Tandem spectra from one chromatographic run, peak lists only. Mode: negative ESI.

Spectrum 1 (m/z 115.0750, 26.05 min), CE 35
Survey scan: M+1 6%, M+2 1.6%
mz & Relative \\
115.075 & 100 \\
71.012 & 20 \\
71.049 & 15 \\
59.984 & 10 \\
99.924 & 6 \\

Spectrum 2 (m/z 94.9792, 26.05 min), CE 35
mz & Relative \\
76.969 & 100 \\
94.979 & 70 \\

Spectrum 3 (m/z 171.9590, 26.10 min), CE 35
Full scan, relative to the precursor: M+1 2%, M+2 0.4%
mz & Relative \\
65.995 & 100 \\
154.946 & 77 \\
144.033 & 20 \\
151.000 & 19 \\
120.066 & 19 \\

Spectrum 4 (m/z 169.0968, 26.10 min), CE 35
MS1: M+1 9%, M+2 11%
mz & Relative \\
169.097 & 100 \\
71.012 & 6 \\
125.096 & 4 \\
69.073 & 2 \\
154.929 & 2 \\
85.020 & 2 \\

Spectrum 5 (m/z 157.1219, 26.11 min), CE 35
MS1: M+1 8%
mz & Relative \\
157.122 & 100 \\
113.059 & 7 \\
134.972 & 6 \\
130.040 & 5 \\
65.013 & 2 \\
97.091 & 2 \\
96.858 & 2 \\
87.917 & 2 \\
61.045 & 2 \\

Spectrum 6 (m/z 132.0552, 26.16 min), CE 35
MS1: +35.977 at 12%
mz & Relative \\
115.919 & 100 \\
116.920 & 10 \\
91.029 & 6 \\
106.039 & 5 \\
65.013 & 5 \\
68.994 & 5 \\
112.984 & 4 \\
71.041 & 3 \\

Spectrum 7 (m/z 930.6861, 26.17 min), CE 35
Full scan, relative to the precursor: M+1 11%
mz & Relative \\
718.756 & 100 \\
612.795 & 88 \\
598.820 & 35 \\
880.019 & 30 \\
414.913 & 30 \\
88.977 & 25 \\
83.078 & 20 \\

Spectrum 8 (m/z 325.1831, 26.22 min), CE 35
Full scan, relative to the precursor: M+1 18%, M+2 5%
mz & Relative \\
325.183 & 100 \\
183.011 & 5 \\
64.081 & 2 \\
219.824 & 2 \\
68.075 & 1 \\
63.941 & 1 \\
50.934 & 1 \\

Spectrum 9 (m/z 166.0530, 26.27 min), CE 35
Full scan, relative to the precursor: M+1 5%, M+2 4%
mz & Relative \\
166.053 & 100 \\
79.956 & 38 \\
80.964 & 3 \\
68.994 & 1 \\

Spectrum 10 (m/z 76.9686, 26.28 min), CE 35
mz & Relative \\
76.969 & 100 \\
59.966 & 1 \\

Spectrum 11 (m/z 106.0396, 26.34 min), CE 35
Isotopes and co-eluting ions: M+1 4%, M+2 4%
mz & Relative \\
106.040 & 100 \\
65.013 & 17 \\
64.018 & 8 \\
69.026 & 1 \\
64.021 & 1 \\
63.071 & 1 \\

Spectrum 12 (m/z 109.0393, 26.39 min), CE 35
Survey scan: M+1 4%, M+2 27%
mz & Relative \\
81.033 & 100 \\
85.345 & 100 \\
61.743 & 94 \\
105.717 & 89 \\
104.803 & 89 \\
58.661 & 87 \\
104.195 & 87 \\
52.815 & 78 \\
50.183 & 77 \\

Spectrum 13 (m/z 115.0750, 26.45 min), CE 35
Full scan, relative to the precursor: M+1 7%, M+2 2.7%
mz & Relative \\
115.075 & 100 \\
71.049 & 25 \\
71.012 & 22 \\
99.924 & 15 \\
59.012 & 5 \\
52.020 & 3 \\
71.016 & 3 \\
59.984 & 3 \\

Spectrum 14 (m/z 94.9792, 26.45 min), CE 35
mz & Relative \\
76.969 & 100 \\
94.979 & 77 \\

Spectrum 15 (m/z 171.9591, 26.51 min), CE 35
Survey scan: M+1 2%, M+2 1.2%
mz & Relative \\
154.946 & 100 \\
65.995 & 71 \\
115.968 & 19 \\

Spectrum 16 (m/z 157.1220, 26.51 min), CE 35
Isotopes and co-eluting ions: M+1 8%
mz & Relative \\
157.122 & 100 \\
113.059 & 12 \\
134.971 & 5 \\
130.039 & 5 \\
113.095 & 3 \\
82.911 & 2 \\

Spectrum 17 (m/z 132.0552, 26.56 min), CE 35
mz & Relative \\
115.919 & 100 \\
106.040 & 10 \\
116.919 & 10 \\
65.013 & 5 \\
118.859 & 4 \\
68.994 & 4 \\
57.946 & 4 \\
52.938 & 3 \\

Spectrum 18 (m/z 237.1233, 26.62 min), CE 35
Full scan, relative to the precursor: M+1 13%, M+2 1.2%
mz & Relative \\
237.123 & 100 \\
193.133 & 15 \\
188.937 & 7 \\
206.948 & 4 \\
90.990 & 2 \\
189.244 & 2 \\
195.922 & 2 \\
133.120 & 1 \\
141.922 & 1 \\

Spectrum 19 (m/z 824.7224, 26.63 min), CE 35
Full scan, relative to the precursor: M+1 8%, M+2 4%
mz & Relative \\
612.796 & 100 \\
506.828 & 77 \\
718.751 & 26 \\
188.938 & 23 \\
400.866 & 22 \\
693.633 & 20 \\
750.556 & 17 \\
635.766 & 15 \\
546.363 & 15 \\
508.963 & 14 \\
99.128 & 13 \\
82.963 & 12 \\

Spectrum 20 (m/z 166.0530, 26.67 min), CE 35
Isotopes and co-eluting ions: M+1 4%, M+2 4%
mz & Relative \\
166.053 & 100 \\
79.956 & 39 \\
80.964 & 3 \\
68.994 & 2 \\

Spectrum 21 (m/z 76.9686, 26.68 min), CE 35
mz & Relative \\
76.969 & 100 \\
59.966 & 1 \\

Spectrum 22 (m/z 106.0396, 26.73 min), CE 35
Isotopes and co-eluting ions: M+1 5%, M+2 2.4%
mz & Relative \\
106.040 & 100 \\
65.013 & 18 \\
64.018 & 10 \\
79.029 & 2 \\

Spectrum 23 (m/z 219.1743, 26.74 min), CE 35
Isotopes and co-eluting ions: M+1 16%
mz & Relative \\
219.174 & 100 \\
219.114 & 2 \\
219.197 & 2 \\

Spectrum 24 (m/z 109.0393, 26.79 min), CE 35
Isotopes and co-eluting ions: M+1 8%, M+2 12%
mz & Relative \\
91.174 & 100 \\
98.402 & 56 \\
73.107 & 46 \\
69.602 & 44 \\

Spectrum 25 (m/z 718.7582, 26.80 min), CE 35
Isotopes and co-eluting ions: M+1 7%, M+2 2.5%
mz & Relative \\
506.828 & 100 \\
400.867 & 95 \\
206.949 & 32 \\
188.938 & 30 \\
424.695 & 17 \\
612.798 & 16 \\
266.168 & 15 \\

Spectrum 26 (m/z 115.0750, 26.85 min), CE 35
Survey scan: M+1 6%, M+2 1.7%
mz & Relative \\
115.075 & 100 \\
71.012 & 17 \\
71.049 & 12 \\
99.924 & 12 \\
59.984 & 6 \\
87.055 & 5 \\
68.977 & 3 \\

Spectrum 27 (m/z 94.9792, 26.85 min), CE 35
mz & Relative \\
76.969 & 100 \\
94.979 & 74 \\

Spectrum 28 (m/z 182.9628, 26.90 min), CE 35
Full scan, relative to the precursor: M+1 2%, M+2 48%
mz & Relative \\
112.960 & 100 \\
112.985 & 16 \\
112.042 & 13 \\
112.049 & 12 \\
68.994 & 12 \\
130.126 & 11 \\
150.154 & 11 \\
64.889 & 9 \\

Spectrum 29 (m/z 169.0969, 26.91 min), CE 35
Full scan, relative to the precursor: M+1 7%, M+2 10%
mz & Relative \\
169.097 & 100 \\
71.012 & 9 \\
125.095 & 7 \\
117.874 & 2 \\
140.070 & 2 \\

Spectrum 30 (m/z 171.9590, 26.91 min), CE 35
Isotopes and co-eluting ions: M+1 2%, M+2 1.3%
mz & Relative \\
154.946 & 100 \\
65.995 & 55 \\
135.077 & 13 \\
102.139 & 13 \\
121.108 & 12 \\

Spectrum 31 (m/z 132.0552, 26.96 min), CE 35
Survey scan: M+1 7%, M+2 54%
mz & Relative \\
115.919 & 100 \\
116.919 & 7 \\
65.013 & 4 \\
68.994 & 4 \\
106.039 & 3 \\
104.989 & 3 \\

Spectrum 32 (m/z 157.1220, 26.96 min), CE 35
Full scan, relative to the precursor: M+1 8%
mz & Relative \\
157.122 & 100 \\
113.059 & 7 \\
134.972 & 7 \\
113.096 & 3 \\
147.945 & 2 \\
130.040 & 2 \\

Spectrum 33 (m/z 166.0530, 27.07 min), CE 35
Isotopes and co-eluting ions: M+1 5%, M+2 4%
mz & Relative \\
166.053 & 100 \\
79.956 & 36 \\
80.964 & 3 \\
68.994 & 1 \\

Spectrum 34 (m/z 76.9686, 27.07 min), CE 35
mz & Relative \\
76.969 & 100 \\
59.966 & 1 \\

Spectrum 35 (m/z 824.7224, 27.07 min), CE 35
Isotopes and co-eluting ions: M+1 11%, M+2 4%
mz & Relative \\
612.793 & 100 \\
506.831 & 45 \\
400.865 & 19 \\
718.758 & 18 \\
188.938 & 15 \\
793.254 & 14 \\
125.994 & 13 \\
319.118 & 13 \\
77.957 & 12 \\
467.289 & 12 \\
352.074 & 11 \\
106.136 & 11 \\
436.092 & 11 \\

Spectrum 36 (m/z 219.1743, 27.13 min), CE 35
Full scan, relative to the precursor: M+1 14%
mz & Relative \\
219.174 & 100 \\
202.117 & 1 \\

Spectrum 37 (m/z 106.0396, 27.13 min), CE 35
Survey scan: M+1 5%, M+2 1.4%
mz & Relative \\
106.040 & 100 \\
65.013 & 17 \\
64.018 & 9 \\
75.034 & 2 \\

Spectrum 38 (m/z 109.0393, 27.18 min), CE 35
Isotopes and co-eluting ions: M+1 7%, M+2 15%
mz & Relative \\
68.013 & 100 \\
87.115 & 95 \\
91.911 & 88 \\
84.988 & 75 \\

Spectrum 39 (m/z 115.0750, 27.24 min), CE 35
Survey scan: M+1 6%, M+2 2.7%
mz & Relative \\
115.075 & 100 \\
71.012 & 25 \\
99.924 & 17 \\
71.049 & 17 \\
59.984 & 6 \\
59.012 & 4 \\
83.113 & 4 \\
54.996 & 3 \\

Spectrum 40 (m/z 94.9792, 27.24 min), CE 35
mz & Relative \\
76.969 & 100 \\
94.979 & 80 \\

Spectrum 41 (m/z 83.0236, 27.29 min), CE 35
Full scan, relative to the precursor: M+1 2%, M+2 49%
mz & Relative \\
83.024 & 100 \\
59.984 & 11 \\
73.080 & 2 \\
62.089 & 2 \\
79.915 & 2 \\

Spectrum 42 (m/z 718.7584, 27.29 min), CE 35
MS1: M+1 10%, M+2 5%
mz & Relative \\
506.828 & 100 \\
400.866 & 99 \\
612.793 & 38 \\
188.938 & 21 \\
203.765 & 17 \\
144.017 & 16 \\
503.978 & 16 \\
554.857 & 16 \\
374.899 & 15 \\

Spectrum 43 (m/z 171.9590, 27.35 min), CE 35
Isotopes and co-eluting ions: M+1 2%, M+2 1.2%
mz & Relative \\
154.946 & 100 \\
65.995 & 60 \\
96.958 & 22 \\
74.991 & 21 \\
72.997 & 16 \\

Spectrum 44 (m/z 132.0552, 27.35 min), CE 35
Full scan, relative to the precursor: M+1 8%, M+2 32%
mz & Relative \\
115.919 & 100 \\
106.040 & 10 \\
116.919 & 7 \\
65.013 & 7 \\
91.029 & 5 \\
81.020 & 3 \\
55.990 & 2 \\

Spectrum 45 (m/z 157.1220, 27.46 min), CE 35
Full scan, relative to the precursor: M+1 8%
mz & Relative \\
157.122 & 100 \\
113.059 & 9 \\
130.040 & 6 \\
134.971 & 4 \\
113.095 & 2 \\
65.013 & 1 \\

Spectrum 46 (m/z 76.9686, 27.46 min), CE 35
mz & Relative \\
76.969 & 100 \\
59.966 & 1 \\

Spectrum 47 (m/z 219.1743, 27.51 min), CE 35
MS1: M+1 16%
mz & Relative \\
219.174 & 100 \\
164.953 & 1 \\

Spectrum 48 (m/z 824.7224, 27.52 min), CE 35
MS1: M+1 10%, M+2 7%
mz & Relative \\
612.798 & 100 \\
506.829 & 44 \\
718.755 & 26 \\
758.087 & 17 \\
581.372 & 16 \\
188.939 & 15 \\
423.164 & 15 \\
94.032 & 12 \\

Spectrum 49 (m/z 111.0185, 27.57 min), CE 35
mz & Relative \\
111.018 & 100 \\
93.033 & 28 \\
83.049 & 24 \\
104.954 & 20 \\
83.012 & 19 \\
82.897 & 18 \\

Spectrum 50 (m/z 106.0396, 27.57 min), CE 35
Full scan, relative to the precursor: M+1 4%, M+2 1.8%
mz & Relative \\
106.040 & 100 \\
65.013 & 19 \\
64.018 & 9 \\
88.109 & 1 \\
83.075 & 1 \\

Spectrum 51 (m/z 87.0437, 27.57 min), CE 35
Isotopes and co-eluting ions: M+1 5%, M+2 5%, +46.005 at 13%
mz & Relative \\
87.044 & 100 \\
55.480 & 3 \\
59.003 & 3 \\
61.486 & 3 \\
64.891 & 3 \\
80.797 & 3 \\

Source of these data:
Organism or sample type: Mus musculus
Mass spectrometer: Thermo Q Exactive Orbitrap
Genotype: Akita (diabetic dam)
Method: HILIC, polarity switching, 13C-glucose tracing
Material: placenta
Sample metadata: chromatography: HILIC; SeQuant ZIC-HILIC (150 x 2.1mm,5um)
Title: Atlas of fetal metabolism during mid-to-late gestation and diabetic pregnancy. Dynamic Labelling experiment.
Repository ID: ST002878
